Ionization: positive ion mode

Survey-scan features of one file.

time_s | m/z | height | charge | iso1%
45 | 556.856 | 3.5e2 | 1 | 53
45 | 702.793 | 3.4e2 | 1 | 47
45 | 604.793 | 3.3e2 | - | -
45 | 414.880 | 2.9e2 | - | -
45 | 718.774 | 2.9e2 | 1 | 45
45 | 151.037 | 2.2e2 | - | -
45 | 128.021 | 2.2e2 | - | -
45 | 110.317 | 2.1e2 | - | -
45 | 462.849 | 1.6e2 | - | -
45 | 114.991 | 1.6e2 | - | -
45 | 575.830 | 1.4e2 | - | -
45 | 218.910 | 1.3e2 | - | -
45 | 476.844 | 1.3e2 | - | -
45 | 399.906 | 1.3e2 | - | -
45 | 200.937 | 5.1e2 | - | -
45 | 216.951 | 2.2e2 | - | -
45 | 606.816 | 1.5e2 | - | -
46 | 146.165 | 3.3e2 | - | -
47 | 320.866 | 1.3e3 | 1 | 24
47 | 550.761 | 6.2e2 | - | -
47 | 534.785 | 3.4e2 | - | -
47 | 236.905 | 2.8e2 | - | -
48 | 336.840 | 1.6e3 | - | -
48 | 504.767 | 5.8e2 | - | -
48 | 338.843 | 5.0e2 | - | -
48 | 488.790 | 4.9e2 | - | -
48 | 404.828 | 2.9e2 | - | -
48 | 490.788 | 2.5e2 | - | -
48 | 122.923 | 1.2e3 | - | -
48 | 292.846 | 1.1e3 | - | -
49 | 296.065 | 2.2e2 | - | -
49 | 222.028 | 1.6e2 | - | -
50 | 139.914 | 1.4e3 | - | -
50 | 644.673 | 8.2e2 | - | -
50 | 341.816 | 7.9e2 | - | -
50 | 543.721 | 6.4e2 | - | -
50 | 442.768 | 6.3e2 | - | -
50 | 745.626 | 5.3e2 | - | -
50 | 606.710 | 4.7e2 | - | -
50 | 646.673 | 4.1e2 | - | -
50 | 707.662 | 3.7e2 | - | -
50 | 747.627 | 3.4e2 | - | -
50 | 545.720 | 3.1e2 | - | -
50 | 444.768 | 2.6e2 | - | -
50 | 848.581 | 2.6e2 | - | -
50 | 808.616 | 2.4e2 | - | -
50 | 628.701 | 2.2e2 | - | -
50 | 909.574 | 1.9e2 | - | -
50 | 792.642 | 1.8e2 | - | -
50 | 1010.523 | 1.8e2 | - | -
50 | 608.708 | 1.7e2 | - | -
50 | 1048.495 | 1.7e2 | - | -
50 | 729.657 | 1.5e2 | - | -
50 | 911.572 | 1.5e2 | - | -
50 | 693.686 | 1.4e2 | - | -
50 | 893.592 | 1.4e2 | - | -
50 | 590.737 | 1.5e2 | - | -
51 | 104.102 | 8.7e2 | - | -
51 | 505.760 | 1.8e2 | - | -
51 | 105.111 | 1.5e2 | - | -
51 | 219.025 | 4.1e2 | - | -
51 | 130.049 | 3.5e2 | - | -
51 | 148.060 | 3.0e2 | 1 | 8
51 | 382.964 | 1.4e2 | - | -
53 | 455.115 | 6.9e2 | 1 | 18
53 | 353.083 | 3.1e2 | - | -
55 | 263.014 | 7.4e2 | 1 | 12
55 | 383.077 | 4.2e2 | - | -
55 | 365.106 | 1.8e2 | - | -
55 | 513.967 | 1.1e3 | 1 | 18
55 | 543.131 | 1.1e3 | 1 | 20
55 | 499.956 | 2.9e2 | - | -
56 | 346.047 | 1.8e2 | - | -
57 | 308.089 | 8.8e2 | 1 | 17
57 | 277.030 | 3.7e2 | - | -
57 | 118.086 | 1.6e2 | - | -
58 | 585.112 | 1.8e2 | - | -
59 | 396.052 | 1.2e3 | 1 | 20
59 | 358.097 | 7.3e2 | 1 | 20
59 | 196.045 | 7.3e2 | 1 | 13
59 | 476.010 | 7.2e2 | 1 | 18
59 | 836.098 | 4.0e2 | 1 | 34
59 | 968.984 | 3.2e2 | 1 | 37
59 | 818.123 | 2.4e2 | - | -
59 | 116.070 | 2.3e2 | - | -
59 | 462.024 | 1.8e2 | - | -
59 | 802.150 | 1.6e2 | 1 | 73
59 | 177.041 | 1.6e2 | - | -
59 | 834.090 | 1.5e2 | 1 | 46
59 | 244.092 | 1.7e2 | - | -
59 | 954.977 | 1.7e2 | 1 | 37
59 | 462.012 | 1.6e2 | - | -
59 | 834.101 | 1.3e2 | - | -
60 | 493.977 | 2.6e2 | 1 | 27
70 | 324.970 | 3.4e2 | 1 | 14
70 | 233.968 | 1.5e2 | - | -
71 | 231.974 | 2.8e2 | - | -
71 | 236.954 | 1.7e2 | - | -
73 | 141.959 | 2.3e2 | - | -
75 | 177.040 | 2.5e2 | 1 | 9
78 | 118.086 | 2.7e2 | 1 | 9
79 | 479.959 | 2.5e2 | 1 | 20
79 | 348.067 | 2.1e2 | - | -
79 | 277.031 | 1.5e2 | - | -
81 | 186.980 | 1.4e2 | - | -
84 | 140.995 | 1.5e2 | - | -
84 | 186.976 | 1.7e2 | - | -
85 | 101.966 | 1.4e2 | - | -
87 | 308.083 | 2.0e3 | - | -
87 | 309.093 | 4.6e2 | - | -
87 | 310.087 | 2.5e2 | - | -
87 | 179.049 | 1.9e2 | - | -
88 | 184.986 | 2.7e2 | - | -
88 | 289.981 | 1.3e2 | - | -
94 | 211.964 | 1.3e2 | - | -
95 | 411.009 | 2.4e2 | 1 | 33
95 | 493.974 | 8.8e2 | 1 | 22
95 | 414.019 | 1.5e2 | - | -
96 | 196.046 | 2.9e2 | 1 | 12
96 | 491.974 | 2.5e2 | 1 | 26
96 | 358.099 | 2.0e2 | 1 | 17
96 | 146.064 | 1.4e2 | - | -
96 | 497.970 | 1.4e2 | 1 | 23
99 | 254.989 | 5.3e2 | - | -
99 | 256.975 | 4.1e2 | - | -
100 | 215.958 | 2.7e2 | - | -
100 | 326.968 | 1.4e2 | - | -
100 | 211.965 | 1.4e2 | 1 | 21
101 | 228.967 | 2.1e2 | - | -
102 | 213.963 | 5.4e2 | - | -
105 | 143.959 | 4.2e2 | - | -
106 | 270.096 | 2.0e2 | - | -
107 | 332.133 | 3.5e2 | - | -
109 | 158.961 | 1.4e2 | - | -
111 | 215.979 | 1.6e2 | - | -
117 | 507.990 | 1.4e2 | 1 | 20
118 | 186.972 | 1.7e2 | - | -
120 | 132.100 | 4.3e2 | - | -
129 | 145.955 | 2.7e2 | 1 | 10
129 | 401.927 | 1.4e2 | - | -
130 | 142.002 | 1.0e3 | - | -
130 | 338.929 | 5.7e2 | 1 | 10
130 | 243.932 | 5.0e2 | - | -
130 | 384.933 | 3.9e2 | - | -
130 | 245.930 | 3.4e2 | 1 | 9
130 | 112.016 | 3.0e2 | - | -
130 | 386.930 | 2.3e2 | - | -
130 | 381.927 | 2.0e2 | - | -
130 | 382.934 | 1.6e2 | - | -
130 | 241.934 | 1.5e2 | - | -
130 | 124.982 | 1.5e2 | - | -
137 | 146.062 | 2.7e2 | 1 | 14
140 | 226.068 | 8.9e2 | - | -
140 | 227.074 | 1.5e2 | - | -
141 | 209.044 | 2.2e2 | - | -
141 | 180.065 | 1.5e2 | - | -
141 | 210.074 | 2.0e2 | - | -
142 | 145.957 | 1.5e2 | - | -
149 | 240.044 | 1.4e3 | - | -
150 | 166.084 | 7.3e2 | 1 | 17
150 | 120.080 | 4.9e2 | 1 | 13
155 | 384.114 | 2.4e2 | 1 | 18
159 | 220.117 | 1.8e2 | - | -
164 | 186.969 | 1.6e2 | - | -
167 | 536.024 | 1.8e2 | 1 | 24
168 | 192.141 | 2.1e2 | - | -
171 | 319.135 | 2.6e2 | - | -
171 | 353.076 | 2.4e2 | - | -
171 | 335.109 | 2.0e2 | - | -
174 | 158.962 | 1.8e2 | - | -
175 | 288.001 | 2.3e2 | - | -
175 | 246.975 | 2.2e2 | 1 | 9
178 | 186.969 | 1.5e2 | - | -
180 | 485.119 | 2.3e2 | - | -
182 | 398.022 | 1.6e2 | - | -
182 | 395.014 | 2.5e2 | 1 | 30
183 | 477.977 | 1.7e3 | 1 | 21
183 | 324.091 | 6.0e2 | 1 | 20
183 | 342.102 | 5.8e2 | - | -
183 | 180.050 | 5.5e2 | 1 | 11
183 | 162.041 | 3.5e2 | - | -
183 | 481.973 | 2.7e2 | 1 | 20
183 | 132.048 | 2.1e2 | - | -
183 | 536.127 | 1.7e2 | - | -
183 | 475.980 | 2.3e2 | - | -
183 | 536.132 | 1.6e2 | - | -
184 | 802.126 | 4.5e2 | - | -
184 | 804.119 | 2.4e2 | - | -
189 | 188.069 | 5.1e2 | - | -
189 | 205.096 | 3.3e2 | - | -
193 | 143.959 | 2.4e2 | - | -
195 | 186.966 | 1.4e2 | - | -
199 | 550.037 | 1.2e3 | 1 | 21
199 | 234.097 | 3.7e2 | 1 | 15
199 | 554.032 | 1.6e2 | - | -
199 | 1045.151 | 1.5e2 | - | -
199 | 414.158 | 1.6e3 | 1 | 22
199 | 252.104 | 1.4e3 | 1 | 18
199 | 202.122 | 9.8e2 | 1 | 18
199 | 548.036 | 3.4e2 | 1 | 30
